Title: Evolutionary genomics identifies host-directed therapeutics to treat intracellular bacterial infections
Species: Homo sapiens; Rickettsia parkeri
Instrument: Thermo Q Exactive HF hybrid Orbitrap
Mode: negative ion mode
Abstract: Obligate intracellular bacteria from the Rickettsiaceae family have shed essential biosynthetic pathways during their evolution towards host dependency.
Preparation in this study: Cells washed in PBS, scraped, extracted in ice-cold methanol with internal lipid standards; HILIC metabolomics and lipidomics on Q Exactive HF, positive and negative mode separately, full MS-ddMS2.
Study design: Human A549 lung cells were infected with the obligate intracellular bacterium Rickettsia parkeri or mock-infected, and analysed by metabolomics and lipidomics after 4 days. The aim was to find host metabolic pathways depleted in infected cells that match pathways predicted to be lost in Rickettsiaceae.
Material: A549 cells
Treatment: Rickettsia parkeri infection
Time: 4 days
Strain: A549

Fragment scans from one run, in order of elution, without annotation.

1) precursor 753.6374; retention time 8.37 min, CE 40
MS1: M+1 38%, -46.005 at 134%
|Mass|Intensity|
|-----|-----|
|60.890|37|
|61.987|999|
|87.008|65|
|88.003|678|
|102.940|39|
|301.789|180|
|408.134|45|
|625.149|43|
|642.615|42|
|660.771|42|

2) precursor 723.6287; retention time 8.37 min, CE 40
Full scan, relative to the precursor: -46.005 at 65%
|Mass|Intensity|
|-----|-----|
|57.975|68|
|61.987|999|
|88.003|35|
|170.009|21|
|301.790|89|

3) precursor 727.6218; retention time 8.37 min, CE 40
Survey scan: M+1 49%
|Mass|Intensity|
|-----|-----|
|61.987|999|

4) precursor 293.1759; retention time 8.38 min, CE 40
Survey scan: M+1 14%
|Mass|Intensity|
|-----|-----|
|71.013|55|
|79.956|38|
|96.959|95|
|136.089|186|
|177.092|73|
|192.115|201|
|193.159|439|
|205.123|72|
|220.147|465|
|221.129|32|
|221.154|999|
|236.105|704|
|249.186|119|
|293.177|397|

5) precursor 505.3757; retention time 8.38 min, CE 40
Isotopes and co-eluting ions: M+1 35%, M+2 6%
|Mass|Intensity|
|-----|-----|
|59.013|999|
|66.141|23|
|70.542|23|
|88.176|25|
|106.248|26|
|118.760|24|
|301.785|55|
|445.352|75|

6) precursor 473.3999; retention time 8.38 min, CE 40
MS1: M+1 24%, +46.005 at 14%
|Mass|Intensity|
|-----|-----|
|178.937|65|
|300.270|58|
|301.801|292|
|389.766|58|
|473.400|999|

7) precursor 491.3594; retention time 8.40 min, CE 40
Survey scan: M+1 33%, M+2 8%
|Mass|Intensity|
|-----|-----|
|52.074|170|
|205.031|195|
|277.117|183|
|301.787|999|
|432.244|229|

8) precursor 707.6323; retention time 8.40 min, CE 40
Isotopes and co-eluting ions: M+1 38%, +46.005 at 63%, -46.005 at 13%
|Mass|Intensity|
|-----|-----|
|59.013|96|
|61.987|284|
|62.035|59|
|77.043|66|
|220.048|66|
|337.347|148|
|397.672|62|
|442.659|68|
|664.512|89|
|664.628|999|

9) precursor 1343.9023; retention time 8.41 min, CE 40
|Mass|Intensity|
|-----|-----|
|96.969|52|
|139.978|49|
|152.995|520|
|227.202|155|
|253.217|999|
|279.233|124|
|281.249|99|
|301.786|50|
|330.851|50|
|389.209|216|
|446.674|46|
|615.396|68|
|617.422|108|
|643.435|314|
|669.457|84|
|671.468|106|
|1343.905|661|

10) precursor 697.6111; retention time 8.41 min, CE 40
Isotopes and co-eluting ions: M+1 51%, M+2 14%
|Mass|Intensity|
|-----|-----|
|61.987|999|
|301.778|20|

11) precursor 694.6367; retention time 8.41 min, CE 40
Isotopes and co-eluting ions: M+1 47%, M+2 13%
|Mass|Intensity|
|-----|-----|
|59.013|676|
|71.063|36|
|237.222|88|
|263.238|43|
|301.800|153|
|333.324|48|
|335.333|89|
|352.361|45|
|378.373|235|
|392.391|122|
|604.612|58|
|634.615|999|

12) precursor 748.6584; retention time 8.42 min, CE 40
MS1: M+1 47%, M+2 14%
|Mass|Intensity|
|-----|-----|
|61.987|20|
|68.994|73|
|80.916|20|
|83.024|999|
|112.984|80|
|205.244|20|
|301.799|95|
|717.694|20|

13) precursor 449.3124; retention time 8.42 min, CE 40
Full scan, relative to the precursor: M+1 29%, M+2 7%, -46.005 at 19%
|Mass|Intensity|
|-----|-----|
|50.479|746|
|301.790|999|
|341.149|737|
|363.907|678|

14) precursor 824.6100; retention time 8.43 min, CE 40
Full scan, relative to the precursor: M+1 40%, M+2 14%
|Mass|Intensity|
|-----|-----|
|61.984|46|
|61.987|245|
|100.932|56|
|115.920|999|
|158.974|309|
|301.803|112|
|425.191|50|
|425.266|53|
|446.725|52|
|760.617|59|

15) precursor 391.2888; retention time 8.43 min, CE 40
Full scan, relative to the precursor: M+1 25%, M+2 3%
|Mass|Intensity|
|-----|-----|
|59.013|999|
|301.785|22|
|331.268|25|

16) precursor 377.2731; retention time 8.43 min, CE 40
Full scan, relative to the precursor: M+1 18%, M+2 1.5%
|Mass|Intensity|
|-----|-----|
|50.319|121|
|74.835|119|
|93.086|123|
|99.592|105|
|176.235|124|
|261.524|125|
|301.795|999|
|367.214|120|

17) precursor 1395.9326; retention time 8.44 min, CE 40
|Mass|Intensity|
|-----|-----|
|96.968|48|
|152.995|502|
|155.102|48|
|253.217|902|
|253.242|24|
|279.233|533|
|301.785|186|
|308.794|34|
|389.210|148|
|402.493|37|
|415.223|133|
|567.709|34|
|611.096|40|
|643.439|193|
|669.452|357|
|695.471|199|
|725.474|37|
|805.441|60|
|1395.933|999|

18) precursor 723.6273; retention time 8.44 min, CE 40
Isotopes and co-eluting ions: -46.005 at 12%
|Mass|Intensity|
|-----|-----|
|61.987|999|
|301.763|33|
|301.805|80|

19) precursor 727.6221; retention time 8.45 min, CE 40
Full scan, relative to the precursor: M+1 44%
|Mass|Intensity|
|-----|-----|
|61.987|999|

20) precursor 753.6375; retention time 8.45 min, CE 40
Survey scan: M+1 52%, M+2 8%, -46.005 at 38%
|Mass|Intensity|
|-----|-----|
|53.732|28|
|61.987|999|
|79.408|26|
|83.277|25|
|89.125|24|
|118.428|25|
|201.617|25|
|241.510|25|
|257.707|25|
|282.651|26|
|301.781|40|

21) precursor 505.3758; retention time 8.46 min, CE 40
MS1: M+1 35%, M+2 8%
|Mass|Intensity|
|-----|-----|
|59.013|999|
|71.047|26|
|301.779|55|
|302.856|25|
|362.216|31|
|416.459|24|
|445.357|58|
|501.179|26|

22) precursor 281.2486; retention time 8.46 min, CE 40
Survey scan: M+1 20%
|Mass|Intensity|
|-----|-----|
|166.958|5|
|281.248|999|

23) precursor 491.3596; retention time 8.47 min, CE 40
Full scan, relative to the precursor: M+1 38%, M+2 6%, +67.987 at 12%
|Mass|Intensity|
|-----|-----|
|67.917|206|
|106.143|206|
|301.800|999|
|338.035|243|

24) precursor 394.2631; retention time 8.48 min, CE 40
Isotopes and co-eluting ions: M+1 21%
|Mass|Intensity|
|-----|-----|
|59.013|237|
|61.987|999|
|152.834|175|
|301.771|165|

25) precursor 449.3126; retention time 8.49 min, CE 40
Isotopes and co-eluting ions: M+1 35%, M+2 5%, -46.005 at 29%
|Mass|Intensity|
|-----|-----|
|62.068|95|
|132.011|155|
|132.076|120|
|301.795|999|
|382.765|112|

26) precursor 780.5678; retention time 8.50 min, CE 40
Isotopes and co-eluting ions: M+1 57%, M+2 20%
|Mass|Intensity|
|-----|-----|
|61.987|999|
|62.953|25|
|107.904|25|
|296.845|28|
|326.337|34|
|575.499|29|

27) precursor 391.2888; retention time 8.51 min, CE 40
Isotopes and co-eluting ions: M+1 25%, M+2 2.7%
|Mass|Intensity|
|-----|-----|
|59.013|999|
|301.778|61|

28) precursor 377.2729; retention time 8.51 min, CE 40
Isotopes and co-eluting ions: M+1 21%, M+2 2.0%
|Mass|Intensity|
|-----|-----|
|58.322|444|
|62.814|388|
|77.633|378|
|111.654|405|
|144.953|400|
|220.128|379|
|301.804|999|

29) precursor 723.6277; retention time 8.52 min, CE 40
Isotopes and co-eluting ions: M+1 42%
|Mass|Intensity|
|-----|-----|
|61.987|999|
|92.895|31|
|115.919|51|
|183.149|33|
|301.764|50|
|301.808|110|
|427.297|30|
|462.910|28|

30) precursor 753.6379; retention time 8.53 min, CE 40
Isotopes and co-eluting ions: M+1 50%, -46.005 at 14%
|Mass|Intensity|
|-----|-----|
|61.987|999|
|114.066|34|
|179.233|29|
|195.197|37|
|269.254|31|
|301.787|277|
|732.858|35|
